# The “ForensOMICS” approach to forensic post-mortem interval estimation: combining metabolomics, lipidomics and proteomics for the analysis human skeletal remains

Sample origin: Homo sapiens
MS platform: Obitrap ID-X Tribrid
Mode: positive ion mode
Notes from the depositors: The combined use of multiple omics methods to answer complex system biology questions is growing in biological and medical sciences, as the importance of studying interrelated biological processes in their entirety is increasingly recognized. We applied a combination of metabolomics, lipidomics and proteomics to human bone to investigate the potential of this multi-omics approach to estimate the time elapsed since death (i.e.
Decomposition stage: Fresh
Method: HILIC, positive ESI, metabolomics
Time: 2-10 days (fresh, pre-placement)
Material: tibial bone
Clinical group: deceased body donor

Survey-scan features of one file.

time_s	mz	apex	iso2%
759	248.0208	7.1e4	-
759	269.9251	6.2e4	-
759	367.9705	6.1e4	-
759	372.9260	5.4e4	-
759	596.8955	4.1e4	-
760	257.9316	5.0e4	-
760	371.8643	9.2e4	-
760	486.8574	6.6e4	-
760	491.8127	4.7e4	-
760	403.8551	4.3e4	-
760	606.8062	4.0e4	-
762	297.8964	6.2e4	-
765	262.8869	1.8e5	-
765	142.9380	1.6e5	-
765	376.8195	6.8e4	-
765	382.8366	6.2e4	-
766	533.7155	4.7e4	-
768	222.9188	4.1e4	-
769	121.9657	9.6e4	-
769	284.8687	4.3e4	-
770	226.8901	6.3e4	-
770	204.9083	4.5e4	-
771	164.9199	8.6e4	-
773	128.0187	1.6e5	-
777	111.0091	4.2e4	-
777	110.0083	3.1e5	15
777	202.9965	1.2e5	16
777	239.9657	5.4e4	-
778	129.0196	5.4e4	-
778	241.9988	4.1e4	-
779	494.8104	6.0e4	-
779	272.9416	4.4e4	-
779	471.7944	4.4e4	-
779	303.8827	5.4e4	-
780	146.0293	3.9e4	-
781	266.9265	5.1e4	-
784	118.0858	2.1e5	-
789	118.0857	2.2e5	-
801	294.8773	4.2e4	-
801	226.8901	5.9e4	-
802	494.8103	1.1e5	-
802	303.8827	7.7e4	-
802	471.7942	6.2e4	-
810	118.0858	2.5e5	-
812	141.9581	1.1e5	-
812	182.9845	4.2e4	-
815	288.9208	7.0e4	-
817	356.8479	5.0e4	-
818	329.8868	4.3e4	-
819	480.8489	7.1e4	-
819	418.8184	4.5e4	-
820	124.0864	1.0e5	-
820	177.9474	4.1e4	-
822	239.9657	4.7e4	-
822	412.8620	2.0e5	-
822	385.9014	1.4e5	-
822	162.0069	5.6e4	-
823	474.8319	2.7e5	-
823	542.8189	1.2e5	-
823	604.7892	1.1e5	-
823	129.9786	9.6e4	-
823	307.9049	9.1e4	-
823	448.8330	7.3e4	-
823	250.9378	6.7e4	-
823	144.9915	5.8e4	-
823	672.7764	5.1e4	-
823	318.8750	4.9e4	-
823	610.7458	4.4e4	-
823	548.7755	4.0e4	-
824	102.9698	8.6e4	-
825	578.7897	4.4e4	-
825	344.8746	3.0e5	-
825	362.8851	2.0e5	-
825	516.8197	5.9e4	-
825	391.8579	4.8e4	-
826	112.9780	6.8e4	-
826	734.7464	6.0e4	-
826	141.9581	2.3e5	-
826	182.9844	1.1e5	-
826	168.0155	5.2e4	-
827	130.1585	1.8e5	-
827	125.9883	1.4e5	-
827	273.9537	9.0e4	-
827	129.9807	5.7e4	-
827	461.8018	5.0e4	-
831	386.8631	7.9e4	-
832	151.0347	6.9e4	-
832	300.9144	5.2e4	-
832	325.9154	4.6e4	-
840	130.1585	2.1e5	-
840	118.0858	1.8e5	-
843	141.9580	2.1e5	-
843	118.0858	1.7e5	-
844	288.8603	4.3e4	-
846	124.0865	1.1e5	-
846	127.0578	8.9e4	-
851	130.1585	2.0e5	-
851	118.0858	1.8e5	-
851	121.9657	7.9e4	-
852	127.0578	8.5e4	-
852	103.9551	4.5e4	-
852	623.9517	3.9e4	-
853	124.0865	6.7e4	-
856	494.8106	4.3e4	-
857	173.4625	4.3e4	-
858	182.9844	2.8e5	-
858	113.9632	1.5e5	-
858	159.9686	1.4e5	-
858	124.0865	9.0e4	-
858	139.9873	8.3e4	-
858	200.9717	6.9e4	-
858	223.9876	5.8e4	-
858	139.9628	4.5e4	-
869	118.0858	2.1e5	-
874	126.0574	4.5e4	-
877	118.0858	1.8e5	-
881	118.0858	1.6e5	-
883	124.0865	3.0e5	-
884	141.9581	3.3e5	-
884	159.9686	7.7e4	-
889	125.9893	4.0e4	-
890	182.9844	1.4e5	-
890	159.9686	7.5e4	-
892	121.9657	7.0e4	-
893	124.0865	1.4e5	-
